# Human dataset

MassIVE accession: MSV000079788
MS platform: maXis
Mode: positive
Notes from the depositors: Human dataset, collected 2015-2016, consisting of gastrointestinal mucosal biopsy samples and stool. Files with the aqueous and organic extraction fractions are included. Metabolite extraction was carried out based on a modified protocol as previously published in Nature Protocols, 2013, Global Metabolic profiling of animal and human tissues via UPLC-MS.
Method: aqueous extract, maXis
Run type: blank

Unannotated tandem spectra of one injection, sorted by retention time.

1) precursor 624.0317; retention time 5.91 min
        MZ       RA %
---------------------
   393.971          4
   477.989          5
   540.006         12
   622.029        100

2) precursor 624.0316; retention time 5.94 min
        MZ       RA %
---------------------
   477.988          5
   540.006         12
   558.016          5
   622.028        100

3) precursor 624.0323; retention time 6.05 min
        MZ       RA %
---------------------
   393.971          6
   475.994          5
   477.990          6
   540.005         15
   558.014          4
   622.029        100

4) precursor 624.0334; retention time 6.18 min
        MZ       RA %
---------------------
   477.991          6
   540.005         13
   558.016          6
   622.029        100

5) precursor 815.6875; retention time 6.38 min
        MZ       RA %
---------------------
   184.070        100
   185.074          6
   207.996         11
   339.286          4
   627.525          6
   629.539         20
   630.544         13
   631.554         15
   632.555         10
   633.567          7

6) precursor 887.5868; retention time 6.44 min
        MZ       RA %
---------------------
   109.103          7
   119.088          7
   133.103          5
   139.154          5
   155.015         10
   163.070          5
   171.120          8
   175.153          6
   185.081          7
   189.173          7
   203.183         14
   204.188          6
   215.192          6
   224.239          5
   264.246          5
   267.273         10
   269.228          8
   283.027         51
   284.029          5
   287.244          6
   288.246          8
   341.313         61
   342.318         26
   343.272          6
   361.282          5
   508.230          5
   605.565         24
   606.563          9
   625.532          7
   627.549        100
   628.551         46
   629.560         35
   630.565         13
   631.572          5
   885.573          7
   887.579          5

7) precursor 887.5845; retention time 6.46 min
        MZ       RA %
---------------------
    95.084          5
   109.104          4
   123.083          5
   129.073          4
   135.119          7
   147.121          8
   151.147          7
   155.016          8
   184.077          4
   191.187          5
   201.169          5
   203.185          9
   267.276         14
   269.232          7
   272.963          4
   283.025         48
   284.030          9
   285.281          5
   287.243          5
   340.301          7
   341.313         56
   342.318         11
   361.283          7
   395.327          8
   430.744          5
   605.566         11
   606.564          5
   625.528          6
   626.628          4
   627.551        100
   628.552         56
   629.563         41
   630.570         11
   631.583          7
   885.572          6
   887.585          7

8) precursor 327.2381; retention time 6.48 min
        MZ       RA %
---------------------
   109.106          7
   126.970          7
   129.094          6
   137.096          6
   149.034          7
   160.988          7
   170.117          6
   172.002          6
   184.160          6
   187.006          6
   194.870          6
   199.032          6
   201.191          7
   215.894          8
   217.891          7
   220.870          6
   222.902          8
   229.166          6
   233.903          9
   238.883          6
   239.886          6
   243.888          9
   244.891          7
   247.245          6
   251.920          8
   252.915          6
   269.118          8
   279.914          6
   281.152          8
   284.127          7
   285.290          7
   295.831          7
   297.265          8
   307.915          6
   325.221         25
   327.238        100

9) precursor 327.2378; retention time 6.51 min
        MZ       RA %
---------------------
   112.087          7
   124.087          9
   125.103          8
   134.998          7
   135.086          9
   135.121         13
   149.029         12
   150.033          9
   157.104          7
   159.087          9
   163.050          7
   169.111          9
   186.227         11
   196.976         10
   202.870          7
   206.970          7
   214.990          7
   215.200          9
   215.896         13
   216.985         10
   217.889          9
   228.897          7
   232.861          7
   233.912          7
   235.913          9
   239.241          8
   254.112          7
   256.268          7
   274.141          8
   277.091          7
   280.194          8
   283.006          7
   292.215          7
   325.224         19
   325.344          9
   327.239        100

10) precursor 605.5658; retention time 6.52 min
        MZ       RA %
---------------------
    95.088          5
   109.104          5
   184.078          5
   211.155          4
   247.258          5
   267.280          6
   301.148         27
   302.152         13
   305.263          6
   323.233          5
   325.224         16
   327.239        100
   327.305          5
   328.241         16
   329.219          5
   329.248          5
   359.965          4
   603.557          5
   605.569         15

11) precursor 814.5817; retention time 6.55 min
        MZ       RA %
---------------------
   184.079        100
   185.082          7
   208.002          9
   341.315          4
   627.551          7
   629.567         15
   630.570         10
   631.581         17

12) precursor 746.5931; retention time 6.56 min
        MZ       RA %
---------------------
   109.104          6
   111.117          4
   137.137          6
   137.158          6
   138.059          8
   153.132          4
   155.181          5
   162.143          4
   171.001          5
   177.186          6
   184.079         54
   185.084          6
   189.076          5
   197.036          4
   219.217          8
   249.154          5
   259.177          5
   263.237          4
   265.261          9
   285.259          4
   308.304          7
   310.328          5
   313.281          6
   339.299         14
   448.085          5
   500.275          4
   523.676          5
   563.585          5
   577.544          8
   601.689          5
   603.555         16
   604.562          8
   605.570        100
   606.571         53
   607.580         14
   746.590          6

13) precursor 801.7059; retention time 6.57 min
        MZ       RA %
---------------------
   184.079        100
   185.083          8
   339.302          7
   619.587          4
   659.616         17
   660.624         10
   661.632          8

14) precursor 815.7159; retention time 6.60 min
        MZ       RA %
---------------------
   184.078        100
   185.081         10
   208.003          5
   629.561         14
   630.567          8
   631.578          9
   632.584          5

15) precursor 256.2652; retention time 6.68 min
        MZ       RA %
---------------------
    80.987         10
    98.099          8
   102.094          8
   107.087          8
   109.098          9
   116.968          9
   127.980          9
   131.087          8
   131.109          9
   137.082         10
   139.082         11
   142.023          9
   156.967          9
   158.018         10
   158.155          9
   158.981          9
   170.114          9
   170.998          9
   171.117         10
   172.122         16
   175.110         12
   181.052          9
   186.181          9
   187.114         10
   187.150          9
   192.054         10
   194.866          8
   196.875          9
   203.147          9
   210.885         11
   216.122          9
   220.882         10
   237.168         10
   239.163         23
   240.152         10
   256.265        100

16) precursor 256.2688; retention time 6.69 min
        MZ       RA %
---------------------
    97.066         11
    97.126         11
   102.093         12
   116.106         10
   116.982         10
   117.076         10
   117.968         19
   123.113         10
   126.968         10
   131.001         24
   138.115         11
   142.081         12
   143.005         10
   146.968         11
   149.137         11
   154.003         12
   154.989         14
   155.087         11
   157.099         11
   158.154         18
   158.987         13
   173.095         15
   181.025         11
   184.991         17
   187.005         13
   189.884         10
   192.877         14
   214.223         12
   215.889         14
   217.896         12
   221.902         11
   228.910         11
   233.907         11
   240.159         20
   254.202         10
   256.269        100

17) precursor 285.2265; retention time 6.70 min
        MZ       RA %
---------------------
   105.072          9
   107.086          9
   109.105          7
   111.117          7
   119.088          7
   121.101          7
   131.088          6
   133.105          7
   135.083         13
   135.122          8
   147.082          9
   149.106          6
   157.100          7
   159.082         14
   159.120         18
   161.096         16
   161.135          7
   163.114          8
   171.120         13
   172.093          7
   173.134          7
   174.140          7
   175.153          7
   185.139          7
   187.117         10
   187.155          9
   201.133         16
   201.171          7
   210.889          9
   215.892         10
   229.163          6
   231.182          9
   243.210          6
   269.234          7
   283.208         10
   285.227        100

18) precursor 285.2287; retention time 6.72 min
        MZ       RA %
---------------------
    95.089          5
   107.089          5
   108.092          6
   109.105          7
   119.088         14
   123.118          8
   130.080          5
   133.106          6
   135.121          7
   137.099          5
   145.107          7
   147.122         11
   149.138          5
   156.101         10
   157.106          7
   158.075          7
   159.120         10
   160.093          5
   161.100         17
   163.119          5
   171.121         11
   173.101          7
   173.139          6
   175.152          6
   183.122          7
   185.098          5
   185.137          7
   187.117          7
   189.169          5
   201.132         18
   202.874          6
   217.204          5
   225.174          5
   229.198          6
   269.237          9
   285.229        100

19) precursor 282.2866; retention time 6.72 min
        MZ       RA %
---------------------
    48.035         34
    65.959         28
    93.071         28
    94.085         32
   107.088         37
   131.090         31
   134.112         29
   135.121         46
   145.069         47
   149.029         56
   149.112         33
   149.136         37
   150.032        100
   151.034         31
   157.103         46
   159.124         30
   161.135         39
   173.172         40
   175.187         31
   177.131         60
   181.165         28
   183.083         39
   185.103         35
   185.137         46
   192.877         48
   197.137         34
   199.152         48
   210.886         40
   212.097         40
   215.156         40
   215.895         57
   217.880         29
   226.041         31
   240.281         30
   255.181         30
   268.180         29

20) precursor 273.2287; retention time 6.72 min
        MZ       RA %
---------------------
    92.054         10
   121.104         20
   123.085         12
   131.088         17
   135.078         15
   135.100         11
   138.139         11
   143.091         11
   144.091         12
   145.107         28
   147.087         18
   147.118         11
   157.104         16
   159.122         16
   161.102         11
   161.141         18
   169.107         17
   171.122         17
   175.115         11
   186.045         11
   189.177         15
   193.131         11
   197.135         12
   202.170         11
   203.148         26
   211.149         12
   215.149         14
   216.148         16
   217.202         14
   228.163         19
   231.187         15
   231.226         12
   258.207         17
   258.264         11
   271.213         29
   273.227        100

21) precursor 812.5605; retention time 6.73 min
        MZ       RA %
---------------------
   184.078        100
   208.004         15
   627.546          7
   628.550          5
   629.565         14
   630.565          4
   673.629          5

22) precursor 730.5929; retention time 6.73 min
        MZ       RA %
---------------------
    95.090          4
   107.087          8
   109.101          5
   121.108          4
   123.133          5
   125.132          5
   127.121          6
   131.105          4
   136.130          6
   141.122          5
   163.148          5
   179.184          4
   184.079         16
   185.088          5
   264.269          5
   265.261         10
   267.185          5
   273.230          5
   299.298          4
   307.302          8
   308.304         13
   312.352          5
   313.271          4
   330.083          5
   337.284         15
   338.279          8
   339.297        100
   340.299         16
   341.311         10
   390.281          5
   392.307         13
   393.303          8
   589.571          6
   591.584         13
   727.456          5
   728.483          4

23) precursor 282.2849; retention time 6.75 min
        MZ       RA %
---------------------
    68.930         51
   107.088         79
   117.088         45
   121.102         41
   131.091         56
   133.103         45
   135.120        100
   143.091         59
   147.083         59
   149.028         42
   150.028         95
   159.122         43
   161.096         69
   168.152         42
   170.114         52
   171.082         66
   171.122         55
   183.122         46
   185.043         44
   185.143         86
   197.136         82
   199.116         87
   201.129         60
   201.169         68
   203.149         42
   209.141         75
   211.157         62
   214.140         61
   220.874         48
   227.188         41
   229.161         64
   233.897         42
   241.167         76
   242.174         46
   243.192         75
   280.193         53

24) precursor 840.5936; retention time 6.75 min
        MZ       RA %
---------------------
   121.102          5
   184.077        100
   402.311          8
   577.533         23
   578.535         17
   579.543          9
   605.569          4
   653.559          7
   654.571          9
   655.581         40
   656.586         13
   657.590         14
   658.602          6
   659.618          5
   698.635          4

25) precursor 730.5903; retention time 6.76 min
        MZ       RA %
---------------------
    97.107          6
   107.089         12
   109.106          6
   121.105          9
   135.120         10
   150.142          6
   165.171          6
   177.173          6
   184.077         38
   265.258         13
   266.259          8
   292.303          6
   294.318         11
   296.303          6
   307.305         29
   308.307         10
   310.326          6
   321.258          6
   337.281         16
   338.282         13
   339.296        100
   339.789          6
   340.299         33
   341.312          6
   392.300         21
   392.358          8
   393.308         10
   466.330          7
   505.321          6
   553.398          6
   587.551          8
   589.571          6
   590.573          6
   591.579         14
   592.586          7
   593.586         12

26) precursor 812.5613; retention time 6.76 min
        MZ       RA %
---------------------
   184.078        100
   185.080          5
   208.003         14
   341.312          5
   627.546          8
   629.560         15
   630.571          4
   631.579          5
   673.629          5

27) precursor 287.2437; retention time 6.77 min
        MZ       RA %
---------------------
    95.087         13
   105.072         16
   107.088         13
   109.066         14
   119.089         16
   121.104         11
   123.121         14
   131.089         12
   133.104         29
   135.083         15
   135.119         12
   143.089         17
   145.105         20
   147.085         11
   147.121         24
   149.102         11
   155.091         14
   156.096         13
   157.104         18
   159.082         14
   159.120         12
   161.100         16
   163.153         15
   169.107         13
   171.121         18
   175.116         14
   175.154         11
   185.136         23
   187.150         17
   201.132         11
   213.171         18
   215.182         11
   227.181         10
   269.233         36
   285.227         60
   287.243        100

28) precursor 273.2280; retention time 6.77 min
        MZ       RA %
---------------------
    91.057         11
   107.088         13
   111.083         13
   117.071         12
   119.089         12
   121.067         19
   123.084         11
   125.136         11
   132.060         12
   133.103         24
   135.081         32
   143.083         11
   145.105         28
   146.106         11
   147.120         17
   149.096         19
   150.109         12
   159.086         11
   159.121         36
   160.126         11
   161.098         15
   161.133         12
   163.114         42
   163.152         33
   171.121         16
   173.135         16
   175.151         12
   177.167         13
   188.121         18
   189.169         19
   199.157         12
   201.166         34
   202.138         12
   258.204         51
   271.213         13
   273.228        100

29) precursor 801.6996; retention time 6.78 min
        MZ       RA %
---------------------
   125.004          8
   184.078        100
   185.081         10
   605.567          4
   606.569          4
   659.608         30
   660.610          9
   661.626         13
   662.632          4

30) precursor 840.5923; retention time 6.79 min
        MZ       RA %
---------------------
   109.101          4
   123.121          5
   155.012          4
   175.149          4
   184.078        100
   185.080          6
   208.008          5
   313.279          5
   341.310          7
   389.318          7
   577.530         31
   578.537         18
   579.538          9
   580.547          4
   652.549          6
   653.559         12
   654.561          8
   655.580         57
   656.583         21
   657.588          9
   658.592          8
   659.609          9

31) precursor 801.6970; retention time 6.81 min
        MZ       RA %
---------------------
   184.077        100
   185.079          7
   659.608         20
   660.612         10
   661.623         11

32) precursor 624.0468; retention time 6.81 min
        MZ       RA %
---------------------
   478.000          7
   540.018         13
   558.029          4
   622.043        100

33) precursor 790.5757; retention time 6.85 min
        MZ       RA %
---------------------
   109.102          4
   184.077         28
   265.259          8
   267.274          6
   339.296          7
   341.312          8
   352.293          8
   354.308          4
   603.546          9
   605.563        100
   606.566         42
   607.569          9

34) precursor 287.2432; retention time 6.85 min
        MZ       RA %
---------------------
   107.089          8
   109.104         17
   119.087         10
   121.104         22
   123.085          7
   123.118          9
   131.088         12
   133.103          9
   135.084         23
   135.123          7
   137.098         11
   143.087         13
   145.103         16
   147.120         11
   148.096          7
   149.099         13
   159.120         14
   161.100          8
   161.136         13
   163.115         10
   165.131         11
   171.120          9
   173.133         12
   177.130          9
   185.135         11
   189.132          9
   197.135          9
   199.148          8
   213.170         13
   227.185         11
   231.175         10
   243.213          9
   269.230         18
   285.230         23
   285.310          7
   287.244        100

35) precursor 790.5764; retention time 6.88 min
        MZ       RA %
---------------------
   109.103          5
   184.077         23
   265.257          9
   267.275          6
   339.297          7
   341.313          7
   352.291         11
   603.546         13
   604.549          4
   605.564        100
   606.566         45
   607.569         11

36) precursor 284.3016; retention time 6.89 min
        MZ       RA %
---------------------
   102.092         11
   105.073         15
   109.107         11
   119.087         15
   121.102         18
   123.119         16
   129.073         14
   131.089         12
   134.101         26
   135.083         14
   143.089         20
   147.121         14
   149.105         15
   149.138         13
   156.097         10
   157.104         13
   161.135         24
   171.123         13
   173.136         19
   175.112         12
   175.158         13
   177.130         18
   183.123         11
   185.137         13
   187.148         11
   199.152         18
   201.130         11
   209.139         12
   220.877         11
   227.185         12
   228.903         11
   229.159         13
   240.157         11
   245.201         13
   269.233         19
   284.301        100

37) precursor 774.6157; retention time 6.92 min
        MZ       RA %
---------------------
    95.089          6
   109.104          6
   119.089          9
   125.002          8
   136.046          6
   147.089          5
   155.016         13
   165.180          5
   184.076        100
   185.105          5
   195.011          7
   264.273          8
   265.258          9
   295.298          6
   307.308          9
   327.296          5
   337.282          8
   337.351          5
   339.296         49
   340.299         10
   352.293          6
   367.328          7
   402.894          5
   589.567         11
   591.548         16
   592.543          8
   601.541          8
   603.539          5
   605.577          7
   629.564          5
   631.582         15
   633.592         45
   634.600         23
   635.603         10
   636.613          5
   754.787          5

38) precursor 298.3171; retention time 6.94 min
        MZ       RA %
---------------------
   105.070          8
   117.964          9
   118.067         11
   123.114          8
   125.966         11
   130.124         16
   135.125         11
   137.063          9
   143.088          8
   145.109         10
   153.133          9
   159.116          9
   160.126         13
   161.101         10
   163.115         12
   172.075         11
   178.119          9
   179.089          8
   183.131         13
   187.144          8
   188.127          8
   192.874          8
   192.898          9
   196.978         15
   206.129          8
   207.178          9
   212.861          9
   227.108          8
   228.161         10
   233.191          8
   242.114          8
   257.254          8
   280.312          9
   281.195          8
   296.292          9
   298.317        100

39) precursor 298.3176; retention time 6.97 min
        MZ       RA %
---------------------
   100.085          8
   102.092          8
   111.118         11
   116.108         11
   117.089          9
   121.126         11
   123.087         11
   131.088         11
   135.122         11
   137.098         10
   139.084         11
   142.955         14
   143.090          9
   147.118          8
   148.028          9
   156.094          9
   157.159         10
   157.176          9
   173.099         15
   185.885          8
   187.188          8
   189.169         10
   197.193         10
   201.134          9
   202.878         11
   211.154          9
   214.215         10
   221.059         10
   251.182          8
   254.263         10
   256.261         17
   275.267         10
   279.258          9
   280.306          9
   296.309          8
   298.318        100

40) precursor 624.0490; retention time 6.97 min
        MZ       RA %
---------------------
   393.980          4
   477.999          6
   540.018         13
   558.028          5
   622.044        100
